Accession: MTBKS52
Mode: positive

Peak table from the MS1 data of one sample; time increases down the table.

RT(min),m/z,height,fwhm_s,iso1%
13.92,156.992,1.4e1,4,-
13.92,564.538,1.0e1,3,-
13.93,128.954,1.2e1,7,-
13.94,454.432,1.1e1,4,-
13.94,243.880,5.1e1,8,-
13.94,101.008,1.4e1,11,-
13.95,427.375,9.1e0,3,-
13.95,578.527,8.1e0,4,-
13.96,184.981,6.7e1,7,-
13.96,186.975,3.7e1,11,-
13.96,619.431,1.3e1,5,-
13.97,663.462,1.6e1,11,-
13.97,526.419,1.0e1,3,-
13.97,622.635,1.0e1,4,-
13.97,426.402,9.1e0,3,-
13.99,140.993,4.9e1,24,-
13.99,594.608,1.3e1,4,-
13.99,592.569,9.1e0,5,-
13.99,244.884,9.1e0,5,-
13.99,245.876,1.9e1,9,-
13.99,284.907,1.9e1,4,-
13.99,618.593,1.2e1,3,-
13.99,492.442,1.1e1,5,-
14.00,223.986,3.0e1,6,-
14.00,142.988,2.9e1,4,-
14.01,145.954,3.8e1,8,-
14.01,113.011,3.6e1,10,-
14.01,141.956,3.0e1,4,-
14.02,143.070,1.3e1,5,-
14.03,580.576,1.1e1,5,-
14.03,102.032,8.1e0,5,-
14.04,117.958,1.3e1,8,-
14.04,125.963,1.2e1,3,-
14.05,137.960,1.5e1,5,-
14.05,590.559,1.1e1,7,-
14.05,632.577,9.1e0,4,-
14.06,256.917,1.5e1,3,-
14.07,101.503,1.4e1,10,-
14.07,450.393,1.2e1,8,-
14.07,624.627,1.1e1,4,-
14.07,454.423,9.1e0,6,-
14.08,141.981,4.3e1,8,-
14.09,114.013,1.1e1,8,-
14.10,113.015,3.6e1,12,-
14.10,286.906,1.4e1,3,-
14.10,540.539,1.1e1,2,-
14.10,137.964,1.4e1,5,-
14.10,125.967,1.2e1,3,-
14.11,186.975,3.3e1,5,-
14.11,443.333,2.2e1,8,-
14.11,488.364,1.8e1,4,-
14.11,578.536,1.2e1,6,-
14.13,138.971,1.6e1,3,-
14.13,622.613,1.5e1,3,-
14.13,506.466,1.3e1,4,-
14.14,602.568,1.2e1,4,-
14.15,355.277,1.6e1,9,-
14.16,664.654,1.4e1,6,-
14.17,157.082,2.4e1,6,-
14.17,335.147,2.2e1,3,-
14.17,101.961,8.1e0,5,-
14.18,165.982,2.1e1,8,-
14.18,540.534,1.2e1,4,-
14.18,604.593,1.0e1,3,-
14.19,112.515,3.8e1,25,-
14.19,154.968,1.9e1,5,-
14.19,117.957,1.2e1,3,-
14.20,566.540,1.7e1,4,-
14.20,506.459,1.1e1,3,-
14.20,449.369,1.1e1,4,-
14.20,125.976,1.0e1,3,-
14.20,554.561,1.0e1,3,-
14.21,399.305,1.7e1,4,39
14.21,526.416,1.6e1,6,-
14.21,580.565,1.3e1,3,-
14.21,101.964,1.1e1,3,-
14.21,284.903,1.6e1,3,-
14.21,839.528,1.0e1,6,-
14.22,452.403,1.6e1,3,-
14.23,182.960,5.5e1,20,-
14.23,137.965,1.3e1,3,-
14.23,518.460,1.3e1,3,-
14.23,450.384,1.2e1,5,-
14.24,243.885,5.2e1,11,-
14.25,101.008,1.3e1,10,-
14.25,560.524,1.1e1,4,-
14.25,156.991,7.9e0,6,-
14.26,751.505,1.1e1,3,-
14.27,243.880,5.4e1,6,-
14.27,490.427,1.5e1,7,-
14.27,571.452,1.2e1,11,-
14.27,114.010,1.1e1,4,-
14.28,113.010,3.1e1,3,-
14.28,494.455,1.5e1,4,-
14.28,615.541,9.1e0,3,-
14.28,625.625,8.1e0,4,-
14.29,524.509,2.0e1,7,-
14.29,578.539,2.0e1,4,-
14.29,165.985,1.9e1,3,-
14.29,634.627,1.5e1,3,-
